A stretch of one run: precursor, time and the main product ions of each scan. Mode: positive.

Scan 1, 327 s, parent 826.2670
105.071	24
155.070	13
169.968	13
233.991	21
260.001	22
264.012	6
276.005	11
290.040	23
320.041	49
338.033	16
354.053	29
357.119	26
380.055	27
387.179	91
406.072	21
410.164	10
440.096	72
458.087	22
500.104	23
526.134	47
586.149	17
610.231	25
634.184	39
706.214	100
826.277	10

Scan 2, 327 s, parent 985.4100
226.069	9
286.097	30
346.124	54
406.152	100
406.651	27
599.230	56
599.270	12
599.736	58

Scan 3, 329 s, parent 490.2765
77.038	5
105.070	100
106.074	31
111.041	6
119.049	14
120.053	4
129.057	6
249.115	14
250.115	10
369.174	7
413.189	11
413.208	7

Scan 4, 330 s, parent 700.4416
105.071	13
121.066	9
243.212	5
261.219	14
278.243	15
279.234	29
296.257	100
387.176	23

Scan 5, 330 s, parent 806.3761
105.071	18
121.063	18
267.122	16
331.268	7
387.177	100
404.196	12
404.215	10
405.218	8
409.156	12
420.239	8
432.249	6

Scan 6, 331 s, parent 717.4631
105.071	39
121.066	15
147.066	12
243.212	9
267.122	18
278.246	7
279.229	6
296.261	41
387.179	100
388.158	4
388.186	29
404.208	24
405.215	17
699.400	10

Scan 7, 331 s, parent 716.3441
105.071	55
121.065	19
147.068	11
173.129	4
267.107	9
267.123	16
281.094	7
294.246	10
312.252	13
313.253	6
313.273	6
330.161	6
330.269	21
387.167	64
387.185	100
388.177	4
404.203	86
409.161	16
716.340	24

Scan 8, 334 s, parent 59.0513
42.012	16
42.896	4
43.020	100
59.049	6

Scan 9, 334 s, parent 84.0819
41.043	20
42.038	100
43.058	16

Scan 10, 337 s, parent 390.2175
55.055	11
80.047	14
83.050	5
105.066	10
107.050	45
111.043	43
113.056	16
117.056	6
121.065	22
127.078	23
133.063	29
133.072	12
145.069	18
147.077	43
155.066	95
163.070	10
163.081	19
173.081	100
181.086	7
267.000	50
268.002	8
355.061	10
373.177	39

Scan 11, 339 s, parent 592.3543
103.074	19
147.099	8
174.085	5
417.131	7
557.249	16
570.794	33
575.287	100
575.312	42
592.349	76

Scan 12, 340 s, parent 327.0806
98.985	100
109.108	8
137.054	7
152.063	7
177.129	11
275.204	10
292.228	14
327.082	15

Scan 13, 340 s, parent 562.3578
86.099	4
105.069	6
155.067	8
157.131	6
173.080	16
213.162	5
263.107	25
276.079	6
291.085	9
291.107	13
323.123	100
425.190	67
458.279	9
545.238	15
545.263	30

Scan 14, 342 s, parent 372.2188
60.084	47
73.047	62
79.058	15
81.071	5
135.078	19
267.000	100
267.998	82
316.096	15

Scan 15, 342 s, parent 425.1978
231.076	15
231.089	22
232.082	9
248.083	15
260.081	9
263.106	10
281.125	13
291.101	48
293.077	10
308.103	17
323.132	100
323.162	11

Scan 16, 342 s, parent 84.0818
41.041	25
42.037	100
43.059	10

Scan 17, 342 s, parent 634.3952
105.073	12
163.070	5
233.158	8
277.198	9
303.155	100
321.163	5
574.337	10

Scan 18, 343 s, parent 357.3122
43.056	5
46.070	22
67.056	10
81.034	21
93.069	11
95.088	15
142.121	9
173.130	15
189.128	5
241.195	24
277.208	39
294.259	7
295.229	100
311.183	14

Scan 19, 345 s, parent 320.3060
67.058	6
70.068	4
88.077	10
89.079	2
102.089	6
102.099	3
103.093	3
104.097	2
256.264	5
257.264	6
257.274	3
258.265	23
258.292	10
302.259	1
302.291	4
320.306	100

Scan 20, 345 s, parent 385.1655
79.053	20
123.040	14
123.045	9
137.060	60
147.040	10
153.056	100
165.017	7
165.073	11
169.068	7
177.053	23
193.047	67
221.111	21
221.120	25
233.114	4
269.095	5
274.269	19
283.055	7
314.077	10
329.098	85
367.146	5

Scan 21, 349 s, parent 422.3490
58.065	1
72.083	1
87.047	1
89.062	2
100.077	2
107.050	7
119.085	2
132.102	5
133.068	2
135.079	1
137.127	1
147.081	5
162.116	1
163.073	1
176.127	2
181.084	6
237.162	1
250.155	1
286.271	14
286.301	1
330.301	12
330.336	1
334.297	1
404.332	1
422.348	100

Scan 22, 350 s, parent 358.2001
46.068	77
67.057	11
80.051	100
81.071	4
152.063	6
157.100	11

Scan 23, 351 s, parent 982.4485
69.037	3
155.069	15
173.079	3
241.105	10
259.116	5
327.147	15
345.151	6
345.174	3
363.168	3
413.177	3
431.188	6
449.198	17
499.202	5
517.247	13
535.242	9
585.255	1
603.267	5
689.281	9
911.496	2
965.401	14
965.454	11
982.435	100

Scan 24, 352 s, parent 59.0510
41.041	7
42.013	10
43.021	100
44.029	6
59.051	16

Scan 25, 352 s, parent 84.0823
41.043	20
42.038	100
43.057	16

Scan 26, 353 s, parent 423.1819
119.083	4
133.104	4
134.069	25
149.062	19
153.069	10
165.056	22
181.081	21
189.090	11
309.194	20
325.112	49
367.116	100
423.187	56

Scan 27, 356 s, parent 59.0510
41.043	5
42.014	20
43.020	100

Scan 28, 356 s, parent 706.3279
69.033	30
155.072	56
195.069	3
241.110	35
290.267	40
327.138	35
334.240	39
334.295	35
395.176	21
395.198	9
451.104	9
517.232	15
706.330	100

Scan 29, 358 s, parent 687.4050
86.102	54
120.082	16
277.125	32
311.202	51
345.169	36
376.192	56
423.257	20
574.304	23
669.407	100

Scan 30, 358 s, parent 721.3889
120.080	18
177.052	10
205.124	5
251.096	29
290.264	10
290.280	38
291.269	19
307.189	26
437.188	39
438.199	31
574.329	36
676.344	29
693.419	49
721.383	100

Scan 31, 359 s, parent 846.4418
119.086	24
135.081	7
281.140	8
415.211	100
432.239	23

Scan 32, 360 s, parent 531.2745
119.085	100
133.065	14
263.130	9
397.201	5
531.275	22

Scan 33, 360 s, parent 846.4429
119.085	23
135.080	8
281.138	10
415.211	100
416.215	10
432.238	23

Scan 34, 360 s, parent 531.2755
119.086	100
133.065	15
263.127	11
397.203	5
411.181	4
531.275	21

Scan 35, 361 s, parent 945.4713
119.085	20
133.064	4
307.113	6
397.197	10
411.186	5
415.205	5
531.273	100

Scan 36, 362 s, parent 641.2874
119.087	24
124.994	4
144.027	9
160.047	9
166.039	20
185.013	7
211.069	4
227.083	7
227.150	5
233.076	38
257.042	10
300.112	56
319.095	11
367.143	66
367.650	14
391.104	14
434.184	100
434.689	33
453.153	25
513.183	8
514.214	6
525.184	13
641.290	6

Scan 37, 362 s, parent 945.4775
119.086	41
263.133	17
327.090	11
397.216	5
411.158	5
415.212	18
531.277	100
531.357	8
945.479	16

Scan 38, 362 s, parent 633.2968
91.054	6
107.084	10
119.086	44
135.082	39
158.050	73
158.070	12
217.114	18
225.085	92
241.060	10
255.085	20
292.122	100
292.145	8
359.155	18
359.174	6
359.659	18
367.136	6
415.211	13
426.192	32
437.192	51
453.132	13

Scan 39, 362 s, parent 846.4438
119.086	24
135.081	8
281.139	10
415.211	100
432.238	24

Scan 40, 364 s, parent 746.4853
87.048	15
119.086	68
120.089	7
135.083	13
281.136	10
315.269	11
332.208	6
332.220	28
332.278	71
415.184	12
415.209	100
415.231	10
416.217	47
416.230	12
417.215	54
432.238	63
433.241	8
434.227	17
434.246	6
437.203	88

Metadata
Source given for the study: unidentified soil organisms
MS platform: TripleTOF 5600
Study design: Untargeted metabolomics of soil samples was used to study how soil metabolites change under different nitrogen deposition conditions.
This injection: method: positive mode, TripleTOF 5600; material: soil
Dataset: Nitrogen deposition soil samples
Keywords: untargeted soil metabolomics
